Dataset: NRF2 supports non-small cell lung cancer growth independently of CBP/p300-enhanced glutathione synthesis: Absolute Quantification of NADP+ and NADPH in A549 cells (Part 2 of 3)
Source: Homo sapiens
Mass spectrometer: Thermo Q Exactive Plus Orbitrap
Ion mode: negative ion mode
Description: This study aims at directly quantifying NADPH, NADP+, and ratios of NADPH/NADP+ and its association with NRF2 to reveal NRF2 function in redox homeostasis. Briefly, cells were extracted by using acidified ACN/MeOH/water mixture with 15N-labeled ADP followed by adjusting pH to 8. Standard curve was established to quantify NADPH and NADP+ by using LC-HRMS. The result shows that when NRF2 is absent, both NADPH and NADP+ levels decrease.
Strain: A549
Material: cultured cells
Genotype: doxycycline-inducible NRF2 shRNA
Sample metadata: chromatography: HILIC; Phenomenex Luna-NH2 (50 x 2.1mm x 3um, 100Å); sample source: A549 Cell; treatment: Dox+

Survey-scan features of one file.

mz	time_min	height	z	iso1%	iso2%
298.964	3.40	1.1e5	-	-	-
646.784	3.40	1.1e5	-	-	-
492.824	3.40	7.3e4	-	-	-
274.904	3.41	1.7e6	-	-	-
98.974	3.41	1.0e6	-	-	-
390.901	3.41	7.9e5	-	-	-
330.871	3.41	7.7e5	-	-	-
336.888	3.41	6.1e5	-	-	-
198.918	3.41	5.8e5	-	-	-
240.943	3.41	3.3e5	-	-	-
532.842	3.41	2.4e5	-	-	-
98.956	3.41	2.2e5	-	-	-
276.895	3.41	1.7e5	-	-	-
232.903	3.41	1.6e5	-	-	-
334.842	3.41	1.3e5	-	-	-
294.906	3.41	9.9e4	-	-	-
744.761	3.41	6.4e4	-	-	-
526.825	3.41	2.0e5	-	-	-
256.894	3.41	1.9e5	-	-	-
510.860	3.41	1.9e5	-	-	-
258.952	3.41	9.2e4	-	-	-
314.906	3.42	1.9e6	-	-	-
80.964	3.42	9.5e5	-	-	-
158.926	3.42	7.2e5	-	-	-
630.819	3.42	1.8e5	-	-	-
624.802	3.42	1.3e5	-	-	-
294.849	3.42	1.1e5	-	-	-
260.888	3.42	7.8e4	-	-	-
316.910	3.42	7.2e4	-	-	-
652.801	3.42	6.9e4	-	-	-
412.884	3.43	7.3e5	-	-	-
434.866	3.43	2.8e5	-	-	-
294.928	3.43	2.6e5	-	-	-
512.824	3.43	2.1e5	-	-	-
218.933	3.43	9.0e4	-	-	-
258.927	3.43	6.6e4	-	-	-
428.848	3.43	4.4e5	-	-	-
318.877	3.43	3.0e5	-	-	-
238.982	3.43	1.1e5	-	-	-
472.811	3.43	8.7e4	-	-	-
270.065	3.43	6.6e4	-	-	-
178.885	3.44	1.2e6	-	-	-
312.860	3.44	6.9e5	-	-	-
450.830	3.44	3.6e5	-	-	-
548.808	3.44	2.0e5	-	-	-
194.959	3.44	1.1e5	-	-	-
554.824	3.44	1.1e5	-	-	-
180.977	3.44	9.3e4	-	-	-
300.866	3.44	7.8e4	-	-	-
766.743	3.44	6.9e4	-	-	-
222.933	3.44	6.9e4	-	-	-
175.947	3.44	5.1e5	-	-	-
197.895	3.44	3.1e5	-	-	-
179.885	3.44	1.5e5	-	-	-
140.977	3.44	8.0e4	-	-	-
174.939	3.44	7.0e4	-	-	-
426.013	3.45	7.1e5	1	13	-
236.949	3.45	6.0e5	-	-	-
176.944	3.45	3.3e5	-	-	-
194.901	3.45	1.4e5	-	-	-
214.883	3.45	7.7e4	-	-	-
278.899	3.45	9.7e4	-	-	-
198.894	3.45	8.3e4	-	-	-
532.792	3.45	6.4e4	-	-	-
514.780	3.46	9.7e4	-	-	-
354.839	3.46	9.4e4	-	-	-
430.868	3.46	6.4e4	-	-	-
394.847	3.47	1.1e6	1	8	3
352.891	3.47	6.6e5	1	5	-
260.976	3.47	5.6e5	-	-	-
156.937	3.47	5.1e5	-	-	-
272.924	3.47	3.6e5	-	-	-
454.813	3.47	2.7e5	1	14	14
255.913	3.47	2.4e5	-	-	-
238.900	3.47	2.2e5	-	-	-
374.918	3.47	2.0e5	-	-	-
191.020	3.47	2.0e5	-	-	-
474.813	3.47	2.0e5	-	-	-
256.910	3.47	1.7e5	-	-	-
472.826	3.47	1.0e5	-	-	-
570.789	3.47	9.7e4	-	-	-
272.915	3.47	8.1e4	-	-	-
150.948	3.47	6.3e4	-	-	-
374.847	3.47	1.1e6	1	13	10
296.886	3.47	4.5e5	-	-	-
237.903	3.47	3.5e5	-	-	-
297.869	3.47	2.5e5	-	-	-
298.866	3.47	1.7e5	-	-	-
436.802	3.47	1.5e5	-	-	-
218.892	3.47	1.3e5	-	-	-
238.907	3.47	1.1e5	-	-	-
256.862	3.47	9.9e4	-	-	-
275.872	3.47	9.0e4	-	-	-
376.835	3.47	6.8e4	-	-	-
276.941	3.48	9.9e5	-	-	-
392.858	3.48	5.2e5	1	15	-
350.901	3.48	3.2e5	-	-	-
434.814	3.48	3.1e5	-	-	-
315.880	3.48	2.7e5	1	23	-
410.868	3.48	2.5e5	-	-	-
316.877	3.48	1.7e5	-	-	-
470.835	3.48	1.4e5	1	25	-
452.824	3.48	1.2e5	-	-	-
291.084	3.48	8.6e4	-	-	-
431.069	3.48	7.1e4	-	-	-
228.921	3.48	6.9e4	-	-	-
101.025	3.49	8.8e5	-	-	-
274.873	3.49	5.7e5	-	-	-
332.891	3.49	3.9e5	-	-	-
336.962	3.49	3.2e5	1	9	-
352.851	3.49	2.1e5	-	-	-
352.927	3.49	2.0e5	-	-	-
255.114	3.49	1.6e5	-	-	-
256.918	3.49	1.2e5	-	-	-
284.948	3.49	1.2e5	-	-	-
291.031	3.49	1.1e5	-	-	-
88.988	3.49	9.3e4	-	-	-
582.845	3.49	7.3e4	-	-	-
329.031	3.49	7.1e4	-	-	-
174.940	3.49	7.0e4	-	-	-
412.949	3.49	6.5e4	-	-	-
419.089	3.49	6.4e4	-	-	-
390.869	3.49	1.0e6	1	19	-
348.913	3.49	9.6e5	1	14	-
235.914	3.49	9.3e5	1	16	-
372.858	3.49	7.4e5	1	23	-
408.880	3.49	7.1e5	1	21	-
253.924	3.49	5.5e5	1	19	-
426.890	3.49	4.4e5	1	17	-
313.891	3.49	3.9e5	-	-	-
254.921	3.49	3.6e5	-	-	-
295.880	3.49	3.6e5	-	-	-
468.846	3.49	2.1e5	1	23	-
216.904	3.49	1.6e5	-	-	-
504.868	3.49	1.5e5	1	27	-
564.834	3.49	1.3e5	-	-	-
211.124	3.49	9.0e4	-	-	-
546.824	3.49	6.7e4	-	-	-
432.826	3.49	6.4e4	-	-	-
270.935	3.50	4.7e5	-	-	-
486.857	3.50	3.3e5	1	25	19
378.098	3.50	2.7e5	-	-	-
365.054	3.50	9.3e4	-	-	-
71.014	3.50	9.2e4	-	-	-
333.092	3.50	9.0e4	-	-	-
306.077	3.50	1.2e6	1	12	6
133.015	3.50	6.9e5	1	4	-
195.051	3.50	2.5e5	-	-	-
76.970	3.50	2.4e5	-	-	-
147.030	3.50	1.9e5	-	-	-
179.056	3.50	1.3e5	-	-	-
161.046	3.50	9.4e4	-	-	-
396.957	3.50	9.1e4	-	-	-
272.089	3.50	7.3e4	-	-	-
410.084	3.50	7.3e4	2	41	-
102.028	3.50	6.3e4	-	-	-
82.954	3.51	8.6e5	-	-	-
208.935	3.51	5.4e5	-	-	-
210.932	3.51	1.9e5	-	-	-
175.061	3.51	7.4e4	-	-	-
358.944	3.52	1.9e5	-	-	-
286.912	3.52	1.5e5	-	-	-
61.021	3.52	6.5e4	-	-	-
155.947	3.52	1.4e6	-	-	-
94.981	3.52	1.1e6	-	-	-
132.982	3.52	4.3e5	-	-	-
434.930	3.52	8.2e4	-	-	-
172.950	3.52	6.6e4	-	-	-
216.995	3.53	2.0e5	-	-	-
96.976	3.53	1.7e5	-	-	-
95.981	3.53	7.7e4	-	-	-
61.989	3.54	1.5e6	-	-	-
172.950	3.54	8.1e4	-	-	-
60.017	3.55	1.8e6	-	-	-
142.021	3.55	1.4e6	-	-	-
155.947	3.55	1.6e6	-	-	-
73.030	3.56	4.2e5	-	-	-
154.954	3.56	1.1e5	-	-	-
440.948	3.56	8.5e4	-	-	-
99.926	3.57	2.9e5	-	-	-
71.014	3.57	8.3e4	-	-	-
60.017	3.58	1.9e6	1	3	-
165.020	3.58	5.1e5	1	9	-
156.991	3.58	4.9e5	-	-	-
96.960	3.58	1.9e5	-	-	-
216.989	3.58	9.2e4	-	-	-
175.043	3.58	1.3e6	-	-	-
94.981	3.58	1.1e6	-	-	-
132.982	3.58	4.6e5	-	-	-
76.970	3.58	3.1e5	-	-	-
360.977	3.58	1.5e5	-	-	-
154.941	3.58	1.2e5	-	-	-
357.062	3.58	6.9e4	1	27	-
90.972	3.58	6.3e4	-	-	-
155.002	3.59	3.6e5	-	-	-
375.996	3.59	1.3e5	-	-	-
160.977	3.59	1.2e5	-	-	-
193.054	3.59	1.1e5	-	-	-
117.929	3.60	5.7e5	-	-	-
132.982	3.60	4.8e5	-	-	-
